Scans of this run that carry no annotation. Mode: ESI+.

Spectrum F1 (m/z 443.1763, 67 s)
141.081[795] 181.068[978] 187.031[750] 232.885[520] 233.022[1957] 233.078[10000] 234.050[1177] 234.101[566] 240.129[551] 249.063[612] 261.070[504] 261.111[826] 290.097[1193] 315.069[489] 323.074[596] 333.084[856] 338.824[520] 339.170[504] 389.174[596] 390.829[535] 400.182[551]

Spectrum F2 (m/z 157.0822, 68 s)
97.065[1926] 157.084[10000]

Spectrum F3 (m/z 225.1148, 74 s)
105.037[2301] 111.119[2024] 123.087[2581] 165.129[2024] 190.962[1349] 208.084[1945] 209.059[2976] 215.021[2301] 225.113[10000]

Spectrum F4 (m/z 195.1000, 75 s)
105.031[7612] 131.085[7907] 159.110[10000] 160.989[7612] 166.056[2239]

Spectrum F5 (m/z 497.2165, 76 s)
217.088[338] 247.082[508] 261.108[1128] 277.070[357] 285.104[310] 335.141[479] 337.013[508] 337.051[573] 337.103[10000] 338.107[1241] 338.178[695] 339.065[451] 339.120[536] 341.206[395] 365.145[724] 366.063[329] 407.039[291] 495.093[573]

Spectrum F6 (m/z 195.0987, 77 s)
183.030[1403] 195.100[10000]

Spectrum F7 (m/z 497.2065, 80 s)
137.062[601] 154.087[564] 232.045[417] 233.069[540] 261.057[810] 261.086[687] 261.112[1116] 271.030[442] 279.124[613] 282.927[896] 285.055[859] 325.183[344] 336.975[417] 337.045[699] 337.107[10000] 337.190[699] 338.004[638] 338.104[3608] 338.165[626] 339.109[786] 355.184[552] 365.138[834] 395.172[454] 417.084[380] 431.104[638] 453.260[442] 480.163[393] 495.289[920]

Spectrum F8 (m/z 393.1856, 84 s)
149.025[745] 163.042[732] 183.102[1515] 184.990[215] 185.118[442] 219.051[669] 221.074[594] 232.984[631] 233.015[1048] 233.076[10000] 234.082[1578] 235.091[353] 261.097[846] 283.031[669] 285.073[619] 303.080[454] 337.104[606] 367.380[290] 370.199[379]

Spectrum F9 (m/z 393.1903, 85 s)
149.024[840] 181.093[515] 183.099[2161] 184.098[582] 218.999[616] 233.008[963] 233.080[10000] 234.079[1859] 267.004[594] 271.035[403] 285.057[571] 309.155[459] 337.088[302] 337.161[582] 345.069[515] 346.178[370] 347.169[414] 352.181[425] 377.329[213] 387.069[302] 387.257[425]

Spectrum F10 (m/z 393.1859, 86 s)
105.038[676] 149.000[615] 149.023[796] 182.087[639] 183.075[615] 183.096[1049] 221.074[579] 231.036[639] 233.012[386] 233.075[10000] 233.125[507] 234.032[579] 234.080[2389] 271.047[555] 307.147[446] 310.057[651] 317.115[519] 329.179[579] 341.252[386] 343.145[314] 363.149[482] 375.080[482] 377.328[350] 378.334[458] 391.159[591] 391.206[639]

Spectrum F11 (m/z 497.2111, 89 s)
183.095[299] 245.143[226] 261.114[346] 279.128[260] 285.093[432] 303.190[233] 325.952[392] 337.057[1650] 337.103[10000] 338.113[1797] 339.070[638] 345.219[446] 391.189[359] 446.232[206] 459.105[240]

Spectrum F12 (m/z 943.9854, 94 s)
337.100[867] 338.114[1218] 433.977[922] 462.893[314] 499.991[314] 503.485[351] 506.442[332] 521.016[609] 545.985[682] 565.981[609] 575.119[646] 592.941[1365] 593.151[554] 628.940[664] 653.195[646] 661.239[443] 661.325[554] 677.974[830] 761.168[646] 846.846[203] 900.140[351] 901.975[591] 943.994[10000]

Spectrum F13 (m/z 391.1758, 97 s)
149.028[2186] 181.080[1212] 181.095[866] 221.111[995] 225.129[909] 231.109[1147] 233.080[10000] 234.082[2986] 261.103[909] 267.050[1753] 333.038[866] 369.188[519] 389.043[346]

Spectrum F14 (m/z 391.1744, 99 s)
167.041[714] 181.078[1658] 183.097[1172] 217.062[323] 228.053[296] 233.079[10000] 234.056[364] 234.089[1860] 253.136[539] 267.214[580] 301.152[445] 303.037[687] 303.070[687] 363.074[458] 363.278[283] 369.157[1186] 373.184[337] 375.119[714] 385.086[1105]

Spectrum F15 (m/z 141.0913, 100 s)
95.044[1000] 96.056[1700] 96.094[1150] 97.064[10000] 98.072[1575] 108.963[1175] 113.098[8101] 123.081[2576] 126.972[1200] 141.088[8452]

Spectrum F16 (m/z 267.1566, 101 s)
109.065[1620] 169.116[1237] 171.120[704] 183.084[768] 189.084[917] 193.030[490] 209.089[1620] 214.932[746] 223.098[1109] 248.954[1066] 249.136[1151] 263.074[1045] 267.156[10000]

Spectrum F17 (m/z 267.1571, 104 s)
125.088[1709] 129.063[1595] 165.059[1453] 177.105[1311] 181.052[2023] 207.078[912] 241.084[1282] 245.041[2678] 249.116[798] 257.035[2136] 265.154[1681] 267.155[10000]

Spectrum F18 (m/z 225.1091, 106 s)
105.041[10000] 207.095[4478] 213.990[1143]

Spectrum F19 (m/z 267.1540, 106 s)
163.075[2041] 167.063[10000] 179.155[2756] 205.126[3470] 209.016[4594] 225.031[3676] 228.977[3164] 229.220[4288] 233.023[3267] 247.262[1939] 248.096[5000] 248.245[4900] 261.118[5612]

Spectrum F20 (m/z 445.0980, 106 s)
155.111[947] 179.062[577] 179.080[385] 233.032[769] 233.079[10000] 234.053[725] 234.081[533] 285.018[887] 285.071[592] 299.017[681] 303.027[370] 331.217[887] 333.108[991] 337.103[488] 353.070[429] 399.143[533] 419.945[266] 443.196[473] 443.337[488]

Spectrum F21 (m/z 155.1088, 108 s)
109.101[10000] 111.045[1459] 111.082[1520] 113.060[1277] 131.963[2522] 137.054[1428] 155.109[3403]

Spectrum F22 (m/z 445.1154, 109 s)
215.026[806] 231.061[1569] 232.976[414] 233.051[2354] 233.080[10000] 234.063[1460] 234.084[2898] 244.100[828] 250.986[676] 261.059[1808] 261.092[959] 292.085[719] 301.058[980] 315.093[1677] 321.144[1068] 324.402[392] 327.229[980] 333.228[915] 371.128[1111] 372.858[610] 383.140[501] 385.272[1002] 440.280[1569] 443.091[959] 445.113[6294]

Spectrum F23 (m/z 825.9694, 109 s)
236.971[1165] 249.062[1586] 261.878[1554] 263.894[1165] 265.885[2072] 275.904[1392] 281.913[1165] 291.081[1359] 321.882[1813] 335.907[1068] 337.097[1359] 358.244[1165] 358.894[1650] 371.166[1165] 373.127[1230] 380.015[1489] 407.067[1133] 435.109[1748] 469.928[1198] 519.981[1748] 559.924[2201] 561.899[1230] 561.939[1100] 581.938[1068] 693.905[2717] 695.946[1198] 710.269[1650] 825.963[10000]

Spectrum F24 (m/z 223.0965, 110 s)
91.047[4323] 177.988[10000]

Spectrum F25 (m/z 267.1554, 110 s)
109.102[4806] 164.149[1154] 215.007[4422] 224.978[5675] 231.148[4903] 232.108[5000] 245.033[10000] 250.145[3557]

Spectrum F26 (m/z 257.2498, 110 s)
85.102[2340] 117.128[801] 164.156[1410] 180.140[2147] 193.022[1282] 194.162[1058] 201.124[1475] 215.192[2179] 221.205[2307] 223.086[1763] 227.052[994] 235.053[1571] 237.050[865] 239.084[2147] 241.155[961] 255.037[2179] 257.248[10000]

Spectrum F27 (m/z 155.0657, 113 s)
81.070[6625] 109.090[10000] 110.108[4126] 112.125[6373] 131.972[8749] 137.000[4126]

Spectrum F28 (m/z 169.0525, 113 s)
97.065[9579] 109.027[3100] 113.060[10000] 123.077[5494] 126.036[9157]

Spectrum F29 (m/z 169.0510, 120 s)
81.029[963] 108.998[704] 109.028[926] 109.074[926] 111.007[555] 111.043[1000] 113.062[247] 126.033[531] 141.057[1914] 151.070[593] 152.981[1049] 169.048[10000]

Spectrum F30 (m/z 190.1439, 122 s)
112.109[1260] 114.967[1234] 122.103[2057] 146.105[1646] 155.100[2057] 156.091[1439] 165.050[2108] 172.125[2417] 173.110[1465] 190.147[10000]

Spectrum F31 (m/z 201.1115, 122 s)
107.087[1548] 125.060[1279] 127.078[2113] 139.082[2084] 141.093[1310] 154.120[2173] 155.112[1370] 167.062[1279] 169.007[1786] 175.153[1726] 183.079[1726] 183.108[7231] 184.103[1517] 184.152[357] 185.093[1071] 199.144[1101] 201.115[10000]

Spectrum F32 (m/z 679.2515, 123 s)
337.105[6606] 338.105[779] 364.938[209] 365.032[272] 365.132[10000] 366.140[3113] 367.146[256]

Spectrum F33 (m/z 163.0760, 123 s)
95.090[1360] 105.035[2585] 163.072[10000]

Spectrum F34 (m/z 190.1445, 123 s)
96.095[682] 109.102[1122] 112.114[1683] 130.119[825] 131.126[451] 172.131[2542] 173.128[528] 190.146[10000]

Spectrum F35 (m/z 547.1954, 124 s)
199.078[206] 233.080[1353] 234.089[296] 241.095[219] 265.128[222] 331.219[206] 337.002[393] 337.105[10000] 337.202[270] 338.066[277] 338.109[2375] 339.108[219] 365.155[225]

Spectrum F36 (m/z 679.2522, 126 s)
337.104[4844] 338.082[623] 338.113[817] 365.034[392] 365.135[10000] 366.138[2198] 367.146[466]

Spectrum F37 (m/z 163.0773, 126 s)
105.013[407] 105.035[5039] 122.037[1204] 127.071[778] 139.936[1019] 163.075[10000]

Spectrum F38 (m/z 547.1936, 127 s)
233.050[209] 233.079[1454] 276.177[249] 337.015[333] 337.105[10000] 338.044[339] 338.111[1343]

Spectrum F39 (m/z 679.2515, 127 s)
337.105[5088] 338.100[779] 339.108[253] 365.077[603] 365.137[10000] 366.138[1964] 367.151[237]

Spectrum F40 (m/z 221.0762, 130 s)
112.862[1009] 167.071[1027] 175.079[775] 177.098[883] 178.058[973] 185.131[829] 187.092[865] 198.030[1009] 221.076[10000]

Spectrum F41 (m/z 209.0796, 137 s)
105.024[353] 149.038[492] 149.059[1837] 149.145[230] 163.097[328] 164.078[435] 165.116[550] 178.066[1403] 179.034[451] 188.835[148] 194.056[394] 194.844[172] 209.078[10000]

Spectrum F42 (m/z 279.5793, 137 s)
111.120[3999] 123.081[4856] 149.063[5000] 151.142[3142] 162.077[4785] 168.997[4570] 169.085[3643] 170.045[4644] 179.073[3928] 179.133[4429] 183.006[3928] 183.111[4714] 185.011[3857] 185.078[10000] 187.078[4570] 200.126[3428] 201.013[3071] 203.042[3428] 204.968[4072] 225.113[3071] 225.142[4644] 237.111[3428] 253.007[2930] 257.044[3857] 260.054[3713] 262.140[3928] 263.087[8643] 268.061[5073]

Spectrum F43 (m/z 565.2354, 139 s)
151.039[329] 153.093[322] 170.071[316] 233.064[309] 237.052[322] 251.063[401] 251.125[10000] 252.130[2072] 253.115[486] 265.069[309] 303.059[486] 304.080[500] 309.174[493] 315.041[368] 323.154[421] 337.064[993] 337.100[2091] 338.102[401] 353.162[349] 357.094[309] 365.080[388] 365.130[539] 385.159[375] 399.078[467] 435.073[342] 435.126[434] 448.122[434] 529.153[316]

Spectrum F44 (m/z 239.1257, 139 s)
95.081[884] 105.037[2347] 109.019[2620] 111.101[1394] 117.089[3062] 123.042[1938] 137.057[1497] 140.112[1632] 163.021[952] 163.048[3232] 163.074[10000] 164.078[2245] 165.097[2142] 181.085[1666] 193.101[2415] 194.111[2075] 197.056[1394] 198.076[2585] 205.131[2177] 209.073[1666] 221.124[1394] 222.126[2279] 223.131[1462] 229.035[1973] 239.123[8301]

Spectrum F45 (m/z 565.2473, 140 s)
77.087[327] 149.064[458] 167.069[838] 181.058[485] 182.052[321] 187.043[314] 242.084[347] 246.074[360] 251.051[432] 251.092[1559] 251.128[10000] 252.130[2141] 265.246[327] 287.104[347] 291.062[334] 291.166[399] 303.085[602] 307.127[471] 337.104[2345] 338.106[426] 339.129[360] 357.100[360] 357.237[334] 365.136[746] 366.135[825] 402.962[386] 415.162[419] 531.170[386]

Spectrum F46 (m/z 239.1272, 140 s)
85.105[1952] 95.086[2433] 99.084[1792] 105.033[10000] 112.042[1550] 117.085[1792] 163.070[3718] 164.079[1524] 166.152[1042] 175.082[1845] 179.077[856] 180.074[1337] 187.108[1524] 217.058[1631] 222.885[936] 223.093[1042] 228.040[1016]

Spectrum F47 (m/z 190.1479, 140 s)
84.040[6890] 85.032[6757] 95.055[5674] 97.035[2026] 104.996[9725] 110.068[10000] 129.118[9051] 137.091[7972] 143.972[7161] 144.132[8917] 167.983[9051] 171.108[5404] 173.136[3243] 176.009[5674] 186.061[4729]

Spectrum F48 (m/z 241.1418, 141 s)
86.094[657] 95.053[872] 101.060[948] 107.088[885] 113.100[632] 117.062[569] 123.085[1011] 127.035[695] 127.075[582] 127.151[253] 135.122[316] 143.109[733] 147.080[632] 149.103[910] 164.087[708] 182.982[594] 183.076[733] 197.134[759] 201.852[607] 205.199[898] 207.151[556] 211.165[443] 223.091[506] 223.137[1289] 224.135[784] 225.030[620] 233.068[417] 241.142[10000]

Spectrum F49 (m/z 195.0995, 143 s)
83.088[699] 96.989[1321] 113.124[1554] 176.099[1295] 177.164[1114] 179.992[2357] 182.051[1528] 185.067[1348] 195.098[10000]

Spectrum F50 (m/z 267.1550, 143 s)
107.071[983] 119.042[1437] 120.047[794] 123.120[1343] 137.132[719] 142.092[1494] 151.084[1021] 166.068[1078] 171.092[700] 186.090[1400] 187.077[965] 189.127[870] 195.175[945] 209.111[1116] 211.070[775] 224.008[1040] 230.117[1248] 231.101[1380] 232.957[945] 238.023[908] 240.048[870] 243.047[1097] 249.160[1078] 251.101[889] 263.061[662] 264.069[662] 264.984[737] 267.156[10000]

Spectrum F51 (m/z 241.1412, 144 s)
99.027[928] 105.036[692] 107.084[540] 111.081[1130] 123.113[793] 125.048[1198] 137.098[1214] 153.092[674] 161.061[692] 164.078[978] 173.027[725] 177.113[540] 180.104[809] 183.173[894] 201.174[995] 204.032[809] 207.111[961] 207.147[1012] 208.813[439] 211.123[692] 219.187[455] 223.140[674] 223.187[725] 224.137[557] 225.122[961] 225.148[607] 232.101[809] 241.143[10000]

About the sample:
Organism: Homo sapiens
Acquired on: maXis
Extract: 80% methanol
Material: skin swab
Method: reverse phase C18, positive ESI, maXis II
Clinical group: deceased
Treatment: decomposition of donor body outdoors
Project: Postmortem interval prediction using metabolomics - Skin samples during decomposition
